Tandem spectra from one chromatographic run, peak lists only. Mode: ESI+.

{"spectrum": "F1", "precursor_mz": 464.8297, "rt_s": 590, "mass": [144.076,171.142,177.114,333.182,377.214,437.238], "rel": [84,69,100,48,77,64]}

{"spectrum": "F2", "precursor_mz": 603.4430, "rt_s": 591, "mass": [600.426,603.443], "rel": [4,100]}

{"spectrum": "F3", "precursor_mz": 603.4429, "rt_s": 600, "mass": [133.091,603.444], "rel": [1,100]}

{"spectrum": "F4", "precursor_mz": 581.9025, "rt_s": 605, "mass": [133.084,144.077,177.114,199.130,283.263,311.292,333.189], "rel": [31,17,22,18,100,18,31]}

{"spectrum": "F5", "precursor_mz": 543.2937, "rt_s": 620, "mass": [142.938,423.343,463.340,541.373,543.292], "rel": [8,4,4,4,100]}

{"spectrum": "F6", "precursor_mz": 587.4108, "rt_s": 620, "mass": [543.285,587.412], "rel": [5,100]}

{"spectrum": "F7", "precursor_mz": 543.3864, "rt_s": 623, "mass": [543.290,543.387], "rel": [15,100]}

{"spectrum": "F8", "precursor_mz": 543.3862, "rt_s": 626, "mass": [541.369,543.386], "rel": [20,100]}

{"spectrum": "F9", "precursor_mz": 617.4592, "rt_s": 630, "mass": [617.460], "rel": [100]}

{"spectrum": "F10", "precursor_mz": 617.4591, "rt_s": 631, "mass": [617.460], "rel": [100]}

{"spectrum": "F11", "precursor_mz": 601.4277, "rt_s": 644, "mass": [135.043,189.056,601.428], "rel": [5,5,100]}

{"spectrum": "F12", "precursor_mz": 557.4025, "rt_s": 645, "mass": [555.424,557.401], "rel": [12,100]}

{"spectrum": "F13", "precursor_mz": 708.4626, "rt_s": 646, "mass": [133.086,144.076,166.089,177.113,188.103,221.133,333.186,377.222,708.462], "rel": [4,7,4,8,4,3,5,3,100]}

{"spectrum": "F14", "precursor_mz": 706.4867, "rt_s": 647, "mass": [133.087,144.079,166.087,177.111,188.104,232.133,377.211,419.227,421.233,471.331], "rel": [100,32,50,93,44,28,26,27,31,30]}

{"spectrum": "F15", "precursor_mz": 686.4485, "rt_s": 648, "mass": [133.087,144.074,166.091,177.114,188.107,377.215,686.448], "rel": [8,5,4,4,3,5,100]}

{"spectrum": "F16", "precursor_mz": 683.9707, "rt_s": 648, "mass": [133.085,144.077,166.088,177.113,188.104,221.140,333.193,375.190,377.218], "rel": [100,52,47,61,34,27,36,26,36]}

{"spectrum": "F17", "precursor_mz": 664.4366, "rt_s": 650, "mass": [133.086,144.077,177.112,188.103,662.456,664.435], "rel": [3,5,5,6,3,100]}

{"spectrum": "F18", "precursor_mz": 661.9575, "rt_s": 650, "mass": [133.088,144.078,166.087,177.115,188.103,333.190,377.215,421.237,471.321,659.471], "rel": [84,56,74,76,45,49,42,34,46,100]}

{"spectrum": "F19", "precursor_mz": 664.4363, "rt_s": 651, "mass": [133.087,144.076,166.090,177.112,210.116,283.267,309.279,333.191,421.238,662.488,664.433], "rel": [7,4,3,5,3,3,4,3,3,4,100]}

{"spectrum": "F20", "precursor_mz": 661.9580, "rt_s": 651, "mass": [133.086,144.077,166.095,177.112,188.108,333.188,377.215,659.466], "rel": [30,52,34,28,20,20,32,100]}

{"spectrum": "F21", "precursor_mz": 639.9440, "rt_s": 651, "mass": [133.087,144.075,166.094,177.111,188.100,221.139,255.234,283.262,284.269,311.294,377.222,378.213,543.372], "rel": [38,31,25,29,15,18,17,100,26,17,16,15,13]}

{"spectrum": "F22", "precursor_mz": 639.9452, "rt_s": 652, "mass": [133.087,144.075,166.090,177.112,178.118,188.101,221.137,232.129,283.262,311.292,333.195,377.210,613.363], "rel": [41,85,46,39,27,28,35,28,100,37,30,29,28]}

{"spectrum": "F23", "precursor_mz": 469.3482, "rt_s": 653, "mass": [467.372,469.349], "rel": [4,100]}

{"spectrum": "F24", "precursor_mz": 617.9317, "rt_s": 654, "mass": [133.086,134.090,144.078,166.088,177.113,188.104,265.166,333.184,377.217,421.242,613.340,614.356,615.440], "rel": [76,17,50,36,53,33,17,31,21,33,28,20,100]}

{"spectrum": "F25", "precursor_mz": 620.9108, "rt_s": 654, "mass": [133.088,144.076,177.109,221.134,331.174,378.218,620.910], "rel": [4,5,6,4,4,4,100]}

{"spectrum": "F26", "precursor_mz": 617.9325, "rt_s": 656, "mass": [133.087,177.112,210.115,221.137,615.445], "rel": [100,77,25,24,61]}

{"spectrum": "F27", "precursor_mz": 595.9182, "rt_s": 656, "mass": [133.087,144.076,166.091,177.111,265.154,333.194,377.218,463.258,525.277], "rel": [78,60,45,100,26,28,60,31,37]}

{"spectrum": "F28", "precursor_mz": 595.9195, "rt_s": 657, "mass": [133.089,144.077,166.089,177.112,188.104,210.116,221.138,333.193], "rel": [100,72,39,36,36,58,33,47]}

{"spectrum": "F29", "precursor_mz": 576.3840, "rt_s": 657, "mass": [133.090,144.078,166.090,177.112,188.102,377.220,576.382], "rel": [4,5,5,7,8,4,100]}

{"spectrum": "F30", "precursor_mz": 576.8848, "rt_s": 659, "mass": [133.087,177.114,569.315,576.881], "rel": [9,13,5,100]}

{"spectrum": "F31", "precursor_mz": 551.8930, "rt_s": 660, "mass": [133.086,144.076,166.088,177.112,188.100,221.140,377.212,421.234,481.263], "rel": [100,50,40,67,19,29,37,16,18]}

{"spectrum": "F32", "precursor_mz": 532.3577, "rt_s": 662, "mass": [133.086,144.077,166.091,177.112,188.105,221.141,331.180,333.189,481.260,525.284,532.357], "rel": [8,5,6,5,3,4,3,3,3,3,100]}

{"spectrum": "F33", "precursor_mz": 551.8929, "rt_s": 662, "mass": [133.088,166.093,177.111,421.235], "rel": [98,100,96,81]}

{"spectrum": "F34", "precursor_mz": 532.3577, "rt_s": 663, "mass": [133.087,144.075,166.091,177.114,333.186,377.219,421.231,499.355,525.283,532.357], "rel": [8,6,9,8,5,6,4,5,7,100]}

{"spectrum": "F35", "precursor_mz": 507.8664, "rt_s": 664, "mass": [177.113,333.196,421.241], "rel": [100,78,72]}

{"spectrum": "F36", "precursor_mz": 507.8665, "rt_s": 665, "mass": [133.086,177.114,188.103,333.189,377.209,481.259], "rel": [100,80,42,61,71,57]}

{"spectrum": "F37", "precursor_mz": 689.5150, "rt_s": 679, "mass": [687.491,689.516], "rel": [4,100]}

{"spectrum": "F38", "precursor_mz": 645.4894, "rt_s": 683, "mass": [643.470,645.490], "rel": [11,100]}

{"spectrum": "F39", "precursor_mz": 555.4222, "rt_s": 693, "mass": [185.155,555.421], "rel": [3,100]}

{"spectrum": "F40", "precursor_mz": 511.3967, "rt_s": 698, "mass": [511.395], "rel": [100]}

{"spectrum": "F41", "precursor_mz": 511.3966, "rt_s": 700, "mass": [511.395], "rel": [100]}

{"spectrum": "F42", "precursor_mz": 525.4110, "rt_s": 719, "mass": [522.601,523.604,525.412], "rel": [9,12,100]}

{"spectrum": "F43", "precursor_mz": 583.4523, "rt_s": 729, "mass": [255.232,580.493,581.489,583.454], "rel": [5,5,5,100]}

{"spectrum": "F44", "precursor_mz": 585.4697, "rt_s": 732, "mass": [583.453,585.468], "rel": [22,100]}

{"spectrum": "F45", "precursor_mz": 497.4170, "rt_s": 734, "mass": [250.255,255.227,270.244,283.264,284.266,311.295,312.302,497.416], "rel": [2,2,2,37,11,9,3,100]}

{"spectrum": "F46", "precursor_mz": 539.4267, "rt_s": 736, "mass": [539.426], "rel": [100]}

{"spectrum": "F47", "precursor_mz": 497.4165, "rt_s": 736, "mass": [283.261,284.265,311.297,312.299,497.416], "rel": [61,18,10,5,100]}

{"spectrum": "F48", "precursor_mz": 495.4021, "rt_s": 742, "mass": [283.263,284.268,311.299,495.401], "rel": [25,4,8,100]}

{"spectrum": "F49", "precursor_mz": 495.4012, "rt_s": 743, "mass": [283.261,284.262,311.294,312.297,495.400], "rel": [21,6,4,4,100]}

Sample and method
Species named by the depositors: Homo sapiens
Instrument: maXis
Preparation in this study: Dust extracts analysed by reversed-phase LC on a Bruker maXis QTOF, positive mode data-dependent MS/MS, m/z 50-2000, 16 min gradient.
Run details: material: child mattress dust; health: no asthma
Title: Mattress Dust
